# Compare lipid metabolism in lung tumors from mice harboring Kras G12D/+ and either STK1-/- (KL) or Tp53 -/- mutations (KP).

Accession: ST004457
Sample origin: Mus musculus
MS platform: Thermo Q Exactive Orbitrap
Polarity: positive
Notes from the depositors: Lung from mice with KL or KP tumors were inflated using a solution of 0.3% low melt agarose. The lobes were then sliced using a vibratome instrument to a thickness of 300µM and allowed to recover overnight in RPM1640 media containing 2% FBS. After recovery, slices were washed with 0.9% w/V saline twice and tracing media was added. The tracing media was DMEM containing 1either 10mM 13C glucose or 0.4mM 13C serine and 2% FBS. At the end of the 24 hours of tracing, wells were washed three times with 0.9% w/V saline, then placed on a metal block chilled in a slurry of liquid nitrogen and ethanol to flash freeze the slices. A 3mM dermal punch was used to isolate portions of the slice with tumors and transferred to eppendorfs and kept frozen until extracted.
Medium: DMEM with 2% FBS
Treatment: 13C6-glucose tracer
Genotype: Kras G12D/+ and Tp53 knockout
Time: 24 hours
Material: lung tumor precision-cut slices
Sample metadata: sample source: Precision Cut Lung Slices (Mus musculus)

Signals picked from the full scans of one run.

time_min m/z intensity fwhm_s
11.82 831.561 1.6e6 3
11.82 814.574 1.4e6 4
11.82 930.840 1.4e6 14
11.82 1513.105 1.2e6 3
11.82 586.439 8.9e5 2
11.82 827.779 8.6e5 3
11.82 577.519 8.3e5 4
11.83 1612.132 4.7e6 3
11.83 1452.100 4.2e6 3
11.83 828.551 3.4e6 4
11.83 846.754 2.9e6 7
11.83 724.529 2.8e6 5
11.83 704.559 2.1e6 5
11.83 734.600 1.6e6 4
11.83 827.617 1.2e6 3
11.83 506.493 1.1e6 3
11.83 748.585 9.8e5 4
11.83 902.810 7.8e5 6
11.83 1496.068 2.1e6 4
11.83 1501.151 1.1e6 3
11.83 1531.129 9.2e5 4
11.83 554.514 7.0e5 4
11.84 804.551 4.8e6 8
11.84 731.591 2.8e6 6
11.84 730.587 2.8e6 4
11.84 775.559 2.7e6 5
11.84 728.580 2.5e6 5
11.84 1529.116 2.5e6 9
11.84 727.577 2.2e6 5
11.84 737.610 1.1e6 5
11.84 1504.164 1.0e6 5
11.84 1598.166 1.0e6 4
11.84 626.512 7.5e5 3
11.84 739.618 6.9e5 5
11.85 1505.126 5.6e6 4
11.85 1549.093 3.9e6 5
11.85 773.552 2.1e6 4
11.85 1582.192 1.6e6 6
11.85 1553.109 1.6e6 3
11.85 780.576 1.3e6 3
11.86 799.625 6.3e6 6
11.86 1577.176 3.3e6 5
11.86 1546.087 2.7e6 5
11.86 1575.171 2.4e6 4
11.86 779.573 1.7e6 7
11.86 781.579 1.4e6 7
11.86 1511.148 1.1e6 6
11.86 1487.146 1.0e6 5
11.86 1600.175 1.0e6 3
11.86 789.513 9.4e5 4
11.86 772.547 8.0e5 6
11.87 692.548 3.7e6 3
11.87 733.597 2.5e6 2
11.87 700.576 1.8e6 5
11.87 1532.126 1.0e6 4
11.87 1535.130 8.0e5 6
11.88 1479.119 6.0e6 5
11.89 1522.085 6.0e6 5
11.89 1534.192 2.6e6 6
11.89 1581.190 1.5e6 5
11.89 771.545 1.5e6 7
11.89 1536.198 1.4e6 4
11.89 817.578 7.4e5 9
11.90 781.555 3.3e6 9
11.90 694.556 2.5e6 4
11.90 698.569 2.3e6 6
11.90 1473.111 1.4e6 7
11.90 1472.067 9.1e5 5
11.90 1504.035 8.5e5 4
11.90 723.515 5.0e6 8
11.90 696.562 2.6e6 6
11.90 1448.107 2.6e6 4
11.90 749.553 2.5e6 6
11.90 1513.142 1.4e6 8
11.90 734.511 1.3e6 4
11.91 751.560 3.6e6 5
11.91 1480.037 3.4e6 4
11.91 748.549 1.6e6 6
11.91 1488.146 9.3e5 6
11.91 1459.145 6.3e5 4
11.92 1477.094 6.3e6 4
11.92 772.528 5.4e6 7
11.92 1456.038 4.7e6 5
11.92 753.566 4.6e6 4
11.92 777.634 4.2e6 7
11.92 1453.130 2.8e6 5
11.92 750.557 2.1e6 5
11.92 1535.195 1.6e6 6
11.92 724.549 1.2e6 5
11.92 1561.201 9.4e5 6
11.92 1538.205 9.2e5 4
11.93 780.552 6.9e6 8
11.93 1474.083 6.3e6 5
11.93 599.503 3.5e6 8
11.93 1459.048 3.4e6 5
11.93 1483.047 3.4e6 6
11.93 1450.120 3.2e6 5
11.93 752.563 3.1e6 6
11.93 607.566 2.1e6 4
11.93 738.505 1.8e6 7
11.93 578.514 1.3e6 4
11.93 726.557 1.2e6 6
11.93 602.513 1.2e6 6
11.94 575.503 3.8e6 5
11.94 755.575 3.5e6 6
11.94 710.513 3.3e6 6
11.94 727.559 2.5e6 5
11.94 728.562 2.1e6 5
11.94 700.587 1.9e6 5
11.94 750.533 1.5e6 3
11.94 1507.051 1.1e6 10
11.95 729.567 2.7e6 6
11.95 762.506 2.2e6 3
11.95 1454.133 1.7e6 5
11.95 1432.037 1.7e6 4
11.95 648.496 1.6e6 4
11.95 725.553 1.5e6 5
11.95 842.627 1.4e6 6
11.95 781.622 1.3e6 9
11.95 775.545 7.4e5 4
11.95 905.819 6.9e5 7
11.96 754.573 3.3e6 8
11.96 743.607 1.4e6 3
11.96 707.610 8.4e5 3
11.96 795.575 7.8e5 5
11.97 793.592 4.5e6 6
11.97 696.573 2.4e6 4
11.97 838.559 7.3e5 5
11.97 702.593 1.9e6 5
11.97 1620.176 1.7e6 4
11.97 823.635 1.6e6 6
11.97 996.794 1.4e6 7
11.97 1548.101 1.3e6 5
11.97 1510.161 1.3e6 4
11.97 833.638 1.1e6 4
11.97 770.569 1.1e6 5
11.97 1616.162 1.0e6 7
11.97 650.512 6.8e5 3
11.98 1505.138 2.2e6 5
11.98 821.629 1.4e6 4
11.98 1482.048 1.4e6 9
11.98 979.852 1.3e6 9
11.98 816.574 1.2e6 12
11.98 816.611 1.2e6 5
11.98 1204.777 1.2e6 5
11.98 1574.117 1.1e6 4
11.98 531.463 7.7e5 11
11.98 772.696 7.5e5 8
11.98 699.516 7.3e5 5
11.99 830.568 2.2e6 5
11.99 712.528 1.8e6 5
11.99 1187.751 1.7e6 5
11.99 1577.126 1.6e6 3
11.99 756.603 1.4e6 6
11.99 1532.067 1.1e6 4
11.99 825.642 7.9e5 5
11.99 789.547 7.3e5 9
12.00 1595.172 4.6e6 4
12.00 1553.123 2.3e6 6
12.00 1619.172 2.2e6 4
12.00 906.791 2.1e6 13
12.00 922.777 1.9e6 9
12.00 1265.847 1.8e6 6
12.00 1474.124 1.4e6 8
12.00 1617.162 1.4e6 7
12.00 817.615 1.3e6 6
12.00 754.596 1.3e6 7
12.00 760.616 1.1e6 5
12.00 773.582 8.4e5 3
12.00 950.817 7.2e5 5
12.01 750.545 6.0e6 5
12.01 820.739 4.3e6 10
12.01 768.589 3.1e6 7
12.01 1574.181 2.8e6 6
12.01 1533.156 2.6e6 5
12.01 1531.146 2.3e6 6
12.01 862.615 2.2e6 6
12.01 1550.113 2.0e6 5
12.01 1507.140 1.9e6 7
12.01 625.519 1.7e6 6
12.01 757.607 1.6e6 6
12.01 1630.979 1.5e6 4
12.01 1477.137 1.5e6 6
12.01 1508.067 1.5e6 5
12.01 755.599 1.2e6 6
12.01 930.840 1.1e6 8
12.01 1506.053 9.5e5 6
12.01 865.796 8.3e5 7
12.01 1486.071 8.1e5 3
12.01 950.730 7.8e5 4
12.01 894.755 7.7e5 6
12.02 704.523 2.8e6 7
12.02 900.801 2.8e6 9
12.02 815.992 2.6e6 5
12.02 522.597 2.3e6 7
12.02 788.521 2.1e6 5
12.02 827.780 2.0e6 8
12.02 860.806 1.6e6 12
12.02 890.818 1.6e6 7
12.02 978.849 1.6e6 9
